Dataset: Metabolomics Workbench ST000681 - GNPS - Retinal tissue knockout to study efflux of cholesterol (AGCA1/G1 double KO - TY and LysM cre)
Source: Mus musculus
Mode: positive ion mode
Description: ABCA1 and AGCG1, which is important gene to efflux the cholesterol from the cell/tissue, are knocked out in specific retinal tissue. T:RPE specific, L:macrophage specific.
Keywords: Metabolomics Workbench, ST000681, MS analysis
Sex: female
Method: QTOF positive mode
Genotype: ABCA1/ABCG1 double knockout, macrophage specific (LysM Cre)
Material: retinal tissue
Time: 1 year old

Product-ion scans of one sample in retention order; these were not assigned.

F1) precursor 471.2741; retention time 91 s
119.0871:10 144.1065:2 314.3428:25 361.1779:6 367.2906:3 377.1671:10 397.1979:2 397.2544:5 397.2912:2 397.3528:3 409.2761:5 426.2682:3 426.2997:4 426.3572:100 471.2733:4

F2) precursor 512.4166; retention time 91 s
89.0613:5 133.0863:14 177.1113:7 184.0734:23 221.1380:2 239.1485:2 283.1737:2 313.2747:2 327.2020:51 478.3289:9 495.3874:10 496.3398:63 512.4150:100

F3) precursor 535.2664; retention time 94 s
59.0626:9 229.0031:3 313.2723:5 358.3691:5 381.2953:2 400.3444:6 435.1727:7 459.2479:54 477.2193:4 518.3231:100

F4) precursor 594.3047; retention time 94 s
459.2500:8 518.3246:17 535.2838:8 535.3423:3 561.2911:3 561.3188:3 561.3953:38 577.3734:100

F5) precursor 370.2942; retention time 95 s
57.0740:5 71.0885:4 88.1138:3 119.0873:10 121.0652:20 123.1144:4 129.0715:4 133.0639:10 133.0896:3 133.1057:4 142.0780:28 147.0811:4 157.1007:100 159.0699:4 161.0946:3 165.0921:11 203.1074:9 203.1433:23 227.1263:30 279.0904:5 282.1111:3 287.1131:5 287.2362:4 287.2542:3 335.2924:3 337.0814:3 337.2177:16 337.2496:5 337.2727:8 349.2874:4 353.2610:12 366.2061:4 366.2264:4 366.2628:39 366.3148:9 366.3509:5

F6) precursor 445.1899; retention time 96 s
59.0622:15 142.0773:10 157.0994:33 165.0861:6 165.0956:5 203.1431:16 209.1187:6 223.0490:9 227.1244:13 227.1365:9 241.0612:4 263.1277:6 271.1561:43 271.2101:4 287.1420:6 301.1345:4 333.0669:4 337.2079:15 349.2876:5 353.2734:13 366.1300:4 366.2679:30 366.3209:5 370.1902:8 370.2746:7 370.3135:17 370.3446:5 389.1265:41 397.1996:7 397.2942:35 397.3192:12 414.2003:8 414.2518:6 414.2781:12 414.3197:46 445.1963:100

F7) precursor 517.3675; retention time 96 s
133.0856:5 177.1129:8 195.1245:2 239.1488:3 283.1753:73 445.1863:3 445.2955:2 451.3647:22 454.2941:3 468.3902:100 517.3715:61

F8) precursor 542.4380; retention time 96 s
215.1263:4 283.1763:10 283.2634:6 451.3663:7 468.3901:24 517.3745:43 533.3476:100 542.4396:27

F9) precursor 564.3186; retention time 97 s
88.1135:12 119.0862:3 133.0652:2 215.1281:8 283.1776:8 283.2645:12 451.3648:5 468.3888:23 517.1719:3 517.3730:36 533.3434:100 542.3672:2 542.4421:35 547.2703:4 564.3197:18

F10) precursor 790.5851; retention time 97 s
133.0861:8 177.1102:7 415.2535:28 533.3458:4 583.4396:5 591.3575:11 600.4691:100 790.5897:98

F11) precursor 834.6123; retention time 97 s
133.0860:4 177.1127:3 415.2523:10 583.4377:3 591.3544:16 600.4677:48 635.3815:6 790.5903:100 834.6172:82

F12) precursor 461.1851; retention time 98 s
147.1188:2 215.0600:3 223.0564:2 321.0266:2 322.3010:4 354.3072:2 367.1939:100 367.2600:3 367.2877:2 389.1571:4 389.1863:23 389.2462:8 389.2830:3 389.3082:2 405.1195:4 425.2464:3 433.1602:6 461.1892:15

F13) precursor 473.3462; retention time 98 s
59.0631:20 120.0909:1 223.0545:2 321.0284:1 322.3069:1 367.1938:35 367.2546:2 367.2908:1 372.3239:1 377.0901:1 389.1869:8 389.2509:4 389.3083:1 389.3550:1 405.1153:2 433.1577:5 461.1786:8 461.2133:2 461.2345:2 461.2639:1 461.2979:1 461.3250:1 461.3832:1 473.3407:100

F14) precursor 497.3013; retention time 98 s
104.1078:10 105.1119:3 124.9996:3 184.0730:67 185.0762:19 314.2755:3 367.1956:10 389.1855:3 461.1802:3 461.2023:2 461.2396:2 473.2636:24 473.3459:90 479.3297:25 489.3177:100 495.7632:2

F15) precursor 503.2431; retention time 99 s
59.0626:7 119.0868:2 184.0738:4 250.9834:6 457.1476:45 473.2581:3 473.3475:9 479.3335:5 489.3144:8 497.3413:65 499.1980:100 499.3483:4 503.2475:12

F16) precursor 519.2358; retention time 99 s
59.0625:5 184.0735:2 250.9839:4 382.3021:4 457.1511:37 459.2479:2 460.2495:13 473.3358:4 473.3547:3 479.3228:3 486.2968:3 489.3128:8 497.3413:57 499.1963:100 499.2700:2 499.3547:8 503.2443:20 503.3118:4 503.3458:4

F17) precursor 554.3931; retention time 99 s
119.0857:8 133.0654:7 135.0826:4 184.0701:13 184.0831:4 235.1485:6 237.1634:19 279.1269:9 297.1295:7 309.1308:10 399.2082:3 406.3605:3 413.1929:8 413.2979:5 435.1613:4 437.2068:4 457.1548:23 459.2540:6 460.2500:27 473.3443:5 475.3761:7 478.3062:3 489.3145:7 496.3365:50 497.3378:48 499.2019:83 499.3350:4 503.2413:12 503.3551:12 519.2429:14 519.3244:71 519.3693:14 533.2867:64 550.3029:100 550.3664:8 550.4438:5

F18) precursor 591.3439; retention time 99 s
59.0629:20 133.0881:4 184.0720:19 237.1649:15 297.1324:7 309.1305:9 413.2113:6 413.2989:10 457.1534:22 460.2364:6 460.2526:15 473.3507:5 489.3109:7 494.4035:5 496.3365:71 497.3413:34 497.3841:4 499.1977:62 503.2501:7 503.3414:4 511.4398:12 519.2360:17 519.3235:56 519.3792:17 533.2920:57 533.3413:4 550.3051:68 550.3632:8 550.4317:4 554.2594:9 554.3173:18 554.3759:10 554.4462:9 554.4740:6 574.4128:5 591.3399:100

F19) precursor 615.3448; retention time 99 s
59.0630:19 184.0723:6 237.1584:7 309.1305:5 413.1941:7 413.3105:5 457.1515:16 459.2493:4 460.2486:7 473.3470:5 479.3217:4 489.3261:5 494.4272:4 496.3380:52 497.3436:28 499.1970:25 499.2649:5 503.2722:5 503.3952:5 519.2415:12 519.3093:12 519.3342:15 519.3696:19 533.2849:19 533.3058:19 533.3378:8 533.3597:6 550.3025:45 550.3402:4 550.3648:7 554.3053:7 554.3969:5 554.4569:6 591.3436:100 591.4301:7 615.3488:77

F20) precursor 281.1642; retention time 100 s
57.0744:3 121.0312:4 122.0332:6 123.0379:4 127.0879:3 138.0349:3 149.0236:71 150.0266:100 151.0281:98 205.0858:4 206.0880:7 207.0889:12 281.1632:8

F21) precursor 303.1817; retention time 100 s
59.0616:4 121.0289:2 122.0356:3 123.0341:6 145.0979:4 149.0239:52 149.0913:4 150.0258:78 151.0278:100 167.0334:2 206.0839:7 207.0866:6 272.2330:4 281.0965:3 281.1538:6 281.1727:7 281.2618:7

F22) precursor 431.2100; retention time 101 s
133.0860:8 151.0957:2 177.1140:6 195.1241:3 239.1494:100 314.3429:16 407.2635:5 407.3368:57 424.2746:2 424.3623:78 431.2124:23

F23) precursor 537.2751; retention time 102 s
184.0741:34 327.2033:4 495.3972:2 504.3472:8 512.4178:15 515.1718:9 522.3577:100 537.2751:4

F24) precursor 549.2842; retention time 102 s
59.0637:29 119.0868:3 146.9790:2 184.0728:9 327.2035:2 437.1873:2 485.2637:18 490.2416:2 495.3901:2 504.3484:8 510.3531:2 512.4061:6 512.4271:7 515.1724:6 522.3555:100 537.2736:4 537.3150:4 544.3359:48 544.4202:3 544.4637:2 549.2847:100

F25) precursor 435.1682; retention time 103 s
149.0242:2 165.0303:2 183.0423:3 229.0031:5 283.2640:8 372.3469:11 391.2868:3 429.2224:5 429.3195:100 435.1728:11

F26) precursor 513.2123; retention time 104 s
133.0855:7 134.0889:2 165.0318:11 183.0414:17 184.0762:2 229.0029:39 250.9844:7 327.2054:7 328.2038:9 379.1081:14 417.1589:3 429.3239:10 435.1706:100 457.1512:57 477.2187:22 491.2349:16 491.3232:10 496.3896:9 513.2108:32

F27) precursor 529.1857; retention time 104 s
59.0630:10 133.0853:3 165.0313:2 178.1157:3 183.0416:6 184.0719:3 229.0047:17 250.9856:12 327.2021:10 328.2051:12 379.1089:8 393.1887:2 417.1611:3 429.3145:10 435.1696:68 457.1533:100 473.1238:25 477.2169:18 477.3026:2 491.2321:11 491.3143:4 496.3965:15 513.2148:35 513.2985:4 513.3513:5 513.3813:4 513.4207:53 529.1918:30

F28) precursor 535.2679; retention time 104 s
59.0635:44 146.9813:6 229.0058:2 327.2022:2 327.2916:10 429.3219:2 435.1694:12 457.1509:14 473.1307:8 473.2648:26 477.2166:5 491.2340:2 496.3867:2 513.2164:7 513.4083:4 513.4283:6 518.2606:2 529.1920:8 529.3235:5 532.3379:85 535.2690:100

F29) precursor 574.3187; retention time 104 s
119.0853:19 149.0234:13 205.0869:10 279.1605:28 327.2886:6 421.2040:3 423.2275:2 435.1740:8 457.1525:9 473.1267:5 473.2648:14 477.2241:2 491.3004:2 513.2147:5 513.4187:7 529.1895:7 532.3348:61 535.2688:100 535.3347:3 535.3636:2 539.2845:2 557.2904:27 574.3185:12

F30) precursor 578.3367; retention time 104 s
88.1134:15 102.1297:4 119.0858:5 149.0225:22 205.0876:17 229.0045:2 271.1387:3 279.1597:33 289.1440:3 327.2925:4 415.2215:3 421.2036:11 423.2217:8 429.3362:3 435.1705:9 457.1500:12 473.1248:5 473.2630:14 513.2090:5 513.4267:9 518.2545:4 529.1848:6 532.3369:53 535.2679:100 535.3488:4 535.4131:5 557.2928:38 574.3191:22 574.3886:4 574.4182:3 578.3378:36
